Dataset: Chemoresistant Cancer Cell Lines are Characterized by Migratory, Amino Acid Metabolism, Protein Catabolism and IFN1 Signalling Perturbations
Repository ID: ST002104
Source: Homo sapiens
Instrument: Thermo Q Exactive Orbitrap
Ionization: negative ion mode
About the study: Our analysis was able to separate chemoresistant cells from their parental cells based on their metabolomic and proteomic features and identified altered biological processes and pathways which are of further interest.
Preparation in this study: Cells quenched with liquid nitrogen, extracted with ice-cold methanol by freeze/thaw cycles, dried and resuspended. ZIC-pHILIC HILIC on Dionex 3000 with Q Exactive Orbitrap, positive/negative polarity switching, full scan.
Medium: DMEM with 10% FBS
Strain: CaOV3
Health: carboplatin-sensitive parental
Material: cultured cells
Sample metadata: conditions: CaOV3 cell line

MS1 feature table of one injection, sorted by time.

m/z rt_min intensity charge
444.9777 14.81 8.0e5 -
488.3080 14.81 7.7e5 -
355.9338 14.81 7.6e5 -
525.9132 14.81 7.3e5 -
446.1036 14.81 6.3e5 -
266.0408 14.81 6.3e5 -
367.9893 14.81 5.8e5 -
411.9506 14.81 5.6e5 -
168.0427 14.82 2.7e6 -
215.0494 14.82 2.6e6 -
220.0317 14.82 1.5e6 -
456.0046 14.82 8.7e5 -
364.0349 14.84 4.7e6 1
501.9328 14.84 2.8e6 -
372.0225 14.84 1.7e6 -
272.0541 14.84 1.6e6 -
402.8067 14.84 1.4e6 -
505.9275 14.84 1.1e6 -
393.9076 14.84 1.1e6 -
467.9543 14.84 8.8e5 -
412.0398 14.84 7.6e5 -
388.8377 14.84 6.6e5 -
297.9752 14.84 6.3e5 -
451.8660 14.84 5.9e5 -
406.8011 14.84 5.9e5 -
431.9773 14.84 5.6e5 -
398.0979 14.84 5.5e5 -
152.5345 14.85 4.9e6 2
523.9150 14.85 1.1e6 -
465.9567 14.85 1.0e6 -
277.9905 14.85 9.1e5 -
563.8868 14.85 8.6e5 -
335.9490 14.85 8.0e5 -
464.7607 14.85 7.1e5 -
409.9956 14.85 6.4e5 -
537.9954 14.85 6.1e5 -
415.8892 14.85 5.8e5 -
323.9991 14.85 5.6e5 -
174.8281 14.87 4.6e6 -
445.9719 14.87 3.8e6 -
244.0587 14.87 3.6e6 -
503.9303 14.87 2.7e6 -
508.1209 14.87 1.5e6 -
462.7625 14.87 1.3e6 -
176.8255 14.87 1.3e6 -
470.7756 14.87 1.1e6 -
447.9687 14.87 9.7e5 -
265.0826 14.87 9.5e5 -
421.9929 14.87 9.3e5 -
362.1218 14.87 8.2e5 -
621.8465 14.87 7.3e5 -
391.9104 14.87 7.1e5 -
522.7187 14.87 5.7e5 -
302.0175 14.87 5.5e5 -
272.0887 14.88 1.3e6 -
559.8919 14.88 1.3e6 -
561.8898 14.88 1.2e6 -
275.9935 14.88 1.1e6 -
514.0153 14.88 7.9e5 -
530.1032 14.88 7.5e5 -
534.6698 14.88 5.8e5 -
195.0506 14.90 2.7e6 -
366.0314 14.90 1.8e6 -
333.9519 14.90 1.1e6 -
173.8310 14.90 9.5e5 -
261.1371 14.90 8.9e5 -
234.9519 14.90 8.7e5 -
154.9280 14.90 8.0e5 -
617.8512 14.90 7.5e5 -
516.0125 14.90 6.4e5 -
487.9379 14.90 5.4e5 -
238.9027 14.91 9.8e5 -
619.8489 14.91 8.0e5 -
460.7660 14.93 8.3e5 -
456.0564 14.93 7.6e5 -
446.9744 14.93 5.5e5 -
239.0115 14.95 1.8e6 -
219.0037 14.95 1.1e6 -
130.9693 14.95 1.0e6 -
419.0750 14.95 1.0e6 -
638.8101 14.95 6.7e5 -
602.8347 14.95 6.4e5 -
470.7188 14.95 6.1e5 -
338.8539 14.95 5.4e5 -
197.8075 14.96 3.3e6 -
160.8418 14.96 3.0e6 -
162.8388 14.96 2.8e6 -
195.8107 14.96 2.7e6 -
199.8048 14.96 1.9e6 -
178.9903 14.96 1.1e6 -
612.7876 14.96 7.2e5 -
186.9306 14.96 6.8e5 -
278.9157 14.96 5.6e5 -
174.9306 14.98 2.0e6 -
176.9277 14.98 1.1e6 -
114.9360 14.98 7.2e5 -
258.9302 14.98 7.1e5 -
318.9528 14.98 6.6e5 -
379.0385 14.98 6.2e5 -
272.9911 14.99 3.8e6 -
